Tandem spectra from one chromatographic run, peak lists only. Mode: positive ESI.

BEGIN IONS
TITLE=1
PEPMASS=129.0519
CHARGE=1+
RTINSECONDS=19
112.0994 100
119.0300 73
83.0605 55
129.0521 49
101.0251 47
106.0039 46
110.9753 22
119.0189 18
87.9933 14
105.0033 11
119.0357 10
124.0146 10
83.0143 7
101.0194 7
101.0082 6
100.0243 5
111.0100 5
115.0238 5
END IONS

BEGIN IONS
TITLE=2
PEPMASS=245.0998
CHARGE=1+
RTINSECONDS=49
217.0747 100
199.0639 70
245.0996 34
227.0586 16
235.0849 10
84.9598 10
159.0325 6
173.0483 5
147.0328 3
145.0171 3
141.0224 3
129.0224 3
240.0911 3
127.0064 2
181.0518 2
END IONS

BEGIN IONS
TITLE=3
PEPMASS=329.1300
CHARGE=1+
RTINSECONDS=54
205.0383 100
187.0276 79
311.1159 60
329.1253 50
199.0638 24
217.0750 22
132.0444 18
125.0964 11
161.0477 8
205.0811 8
169.0167 5
215.0360 5
164.1197 4
162.9835 4
END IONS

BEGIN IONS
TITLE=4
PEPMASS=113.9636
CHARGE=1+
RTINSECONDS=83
90.9476 100
113.9636 35
108.9582 23
END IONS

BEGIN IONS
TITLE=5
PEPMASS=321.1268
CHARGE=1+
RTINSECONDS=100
321.1255 100
303.1410 76
277.0954 14
233.0693 12
207.0540 8
251.0795 6
163.0278 4
189.0433 3
303.1065 2
120.8725 2
203.9720 2
118.0863 2
END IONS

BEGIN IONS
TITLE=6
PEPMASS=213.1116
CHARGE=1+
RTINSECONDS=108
153.0908 100
213.1096 95
155.0701 74
140.0467 60
163.0388 52
107.0492 46
135.0804 41
167.0702 31
195.1011 29
107.0854 21
111.0804 20
93.0698 20
135.0439 18
149.0960 17
95.0854 16
109.0645 16
123.0441 13
177.0909 12
END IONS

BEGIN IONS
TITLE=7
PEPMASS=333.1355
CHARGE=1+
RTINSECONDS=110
167.0702 100
275.1099 97
137.0594 56
301.1050 11
181.0640 10
121.0645 8
289.1606 8
127.0385 7
181.0860 7
284.2371 7
138.9469 6
END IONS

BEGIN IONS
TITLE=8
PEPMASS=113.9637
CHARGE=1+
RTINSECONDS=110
90.9476 100
113.9636 32
108.9582 23
91.0572 2
END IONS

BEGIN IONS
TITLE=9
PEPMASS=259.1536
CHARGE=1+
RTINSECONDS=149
259.1516 100
223.1322 21
97.0647 20
111.0803 19
205.1216 17
177.1272 16
139.0751 12
163.1115 10
159.1162 6
107.0853 6
95.0855 6
145.1009 6
99.0440 6
121.1012 6
127.0752 6
187.1118 6
167.1066 6
101.0596 5
END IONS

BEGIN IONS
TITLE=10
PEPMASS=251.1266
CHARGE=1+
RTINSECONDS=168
251.1255 100
123.0802 24
233.1167 14
173.0961 13
99.0439 12
107.0854 11
145.1011 11
121.0646 9
105.0699 9
187.1120 9
135.0804 9
109.0646 9
191.1063 8
95.0491 8
119.0856 8
205.1221 8
131.0851 8
175.1116 8
END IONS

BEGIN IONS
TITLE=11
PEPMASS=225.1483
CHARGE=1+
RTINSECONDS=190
225.1462 100
207.1377 90
99.0439 30
137.0957 22
149.0961 18
95.0490 14
189.1267 13
165.1270 12
139.0754 10
109.0645 10
119.0854 10
97.0646 10
95.0854 10
107.0854 9
127.0752 9
123.0801 9
121.1008 9
125.0960 9
END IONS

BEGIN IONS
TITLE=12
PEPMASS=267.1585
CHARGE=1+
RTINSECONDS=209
151.0752 100
152.0830 98
267.1571 79
166.0623 78
179.1065 34
178.0986 32
249.1476 27
210.0883 27
139.0752 27
209.1167 27
191.1064 25
85.0648 24
109.0647 24
111.0803 22
123.0802 22
121.0646 22
135.0801 21
99.0439 21
END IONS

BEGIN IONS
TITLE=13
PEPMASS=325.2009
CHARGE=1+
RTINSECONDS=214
325.1986 100
99.0440 21
107.0855 19
209.1150 16
127.1117 14
95.0491 13
307.1901 13
167.0703 12
109.0649 12
81.0699 12
135.0802 11
95.0856 11
97.0648 10
119.0854 10
123.0803 10
121.0648 10
125.0963 10
93.0699 10
END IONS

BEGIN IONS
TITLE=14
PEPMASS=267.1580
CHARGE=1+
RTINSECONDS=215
267.1566 100
209.1167 15
249.1475 12
181.1218 9
99.0439 9
107.0854 8
145.1010 8
81.0700 8
95.0855 7
163.1118 7
191.1062 7
189.1270 7
109.0646 7
123.0800 7
111.0804 7
135.0800 6
231.1375 6
93.0698 6
END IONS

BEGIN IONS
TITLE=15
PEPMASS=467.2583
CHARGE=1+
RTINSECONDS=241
251.1251 100
467.2573 52
293.1355 18
265.1406 12
233.1145 9
309.1681 7
351.1799 7
167.0685 6
449.2512 6
291.1559 6
123.0410 5
207.0984 4
125.0955 4
81.0697 3
325.1612 3
111.0798 3
119.0848 3
93.0693 3
END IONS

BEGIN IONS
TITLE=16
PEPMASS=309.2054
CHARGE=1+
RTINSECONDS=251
309.2039 100
291.1947 41
99.0439 29
125.0959 28
123.0802 28
107.0855 27
273.1846 25
93.0698 24
151.1116 24
95.0856 23
205.1225 20
149.0959 19
99.0801 19
97.0647 18
135.0804 17
163.1116 17
81.0700 17
133.1013 16
END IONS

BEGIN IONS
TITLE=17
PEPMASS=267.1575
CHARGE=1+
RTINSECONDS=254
267.1567 100
209.1170 55
249.1482 17
191.1064 15
121.1011 11
125.0597 10
163.1115 10
149.0960 9
109.0646 9
123.0802 9
189.1270 9
207.1374 9
95.0854 7
99.0441 7
231.1381 7
81.0699 7
107.0855 7
93.0698 6
END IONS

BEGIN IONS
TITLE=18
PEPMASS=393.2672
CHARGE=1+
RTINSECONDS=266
393.2638 100
205.1219 71
125.0960 67
127.1115 64
123.0805 61
119.0854 57
107.0856 55
99.0441 47
135.0802 44
163.1115 44
95.0855 42
83.0491 42
93.0699 42
109.0647 41
95.0489 40
149.0957 37
145.1014 36
155.1064 33
END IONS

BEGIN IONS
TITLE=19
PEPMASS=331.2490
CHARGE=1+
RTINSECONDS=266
271.0963 100
211.0749 86
183.0801 79
95.0855 66
119.0854 57
165.0701 56
273.0760 51
109.0647 51
105.0701 49
181.0648 49
133.1013 48
99.0438 46
238.0616 46
91.0540 46
256.0726 45
161.0958 45
288.1000 44
81.0699 44
END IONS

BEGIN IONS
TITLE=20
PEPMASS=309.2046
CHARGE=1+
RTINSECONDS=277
309.2021 100
291.1948 80
93.0698 49
162.0672 44
105.0699 43
137.0595 43
123.0803 42
81.0699 40
133.0646 39
273.1844 36
107.0856 36
95.0854 35
119.0854 35
95.0490 33
193.1221 33
135.0802 33
107.0491 32
109.1012 32
END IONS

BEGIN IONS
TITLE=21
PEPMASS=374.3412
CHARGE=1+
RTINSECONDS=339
374.3449 100
119.0854 84
91.0542 45
282.2787 33
254.2470 17
255.2315 16
333.2032 5
338.3409 4
155.1428 3
198.1849 3
81.0700 2
256.2626 2
344.1685 2
268.8147 2
121.1012 2
END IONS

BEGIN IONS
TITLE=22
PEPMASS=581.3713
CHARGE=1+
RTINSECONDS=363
581.3676 100
109.1012 16
119.0859 12
563.3714 11
127.1117 11
105.0697 11
89.0597 10
133.1009 9
87.0442 9
93.0695 9
107.0857 8
215.1445 7
125.0956 7
197.0955 7
147.1171 7
95.0857 7
91.0540 6
281.1897 6
END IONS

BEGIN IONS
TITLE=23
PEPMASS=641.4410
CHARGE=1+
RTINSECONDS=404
623.4296 100
435.3263 78
641.4452 77
95.0854 62
453.3357 62
137.1326 50
109.1010 41
229.1591 41
107.0853 39
155.1429 37
253.1948 37
81.0701 35
241.1586 29
215.1429 29
281.1887 27
93.0698 26
119.0852 24
105.0698 23
END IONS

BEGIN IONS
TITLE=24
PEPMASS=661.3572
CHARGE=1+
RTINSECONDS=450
661.3552 100
541.4080 12
456.8882 3
277.7580 2
605.8505 2
151.8468 2
574.7122 2
283.2388 2
END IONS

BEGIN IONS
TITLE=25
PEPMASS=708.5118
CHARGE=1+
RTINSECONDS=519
495.2652 100
439.2025 84
607.3920 53
663.4542 43
551.3293 38
383.1407 33
327.0768 13
394.1341 5
END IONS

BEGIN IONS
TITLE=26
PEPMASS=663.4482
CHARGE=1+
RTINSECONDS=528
495.2650 100
439.2026 73
383.1405 56
551.3287 33
327.0772 25
607.3922 21
383.0911 3
470.1326 2
525.2761 2
263.9626 2
157.0719 2
END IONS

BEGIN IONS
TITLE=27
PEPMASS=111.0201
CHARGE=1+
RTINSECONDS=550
88.0042 100
97.0095 68
106.0150 6
93.0703 3
78.9990 3
END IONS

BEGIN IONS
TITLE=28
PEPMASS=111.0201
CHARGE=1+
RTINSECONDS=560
88.0042 100
97.0094 79
106.0148 7
93.0699 4
78.9987 3
98.9614 2
END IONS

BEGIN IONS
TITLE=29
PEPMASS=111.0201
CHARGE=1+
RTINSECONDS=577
88.0042 100
97.0095 75
106.0147 6
98.9613 3
78.9987 2
END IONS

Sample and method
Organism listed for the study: Homo sapiens
Mass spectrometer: Q Exactive
Data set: Homechem LCMS data
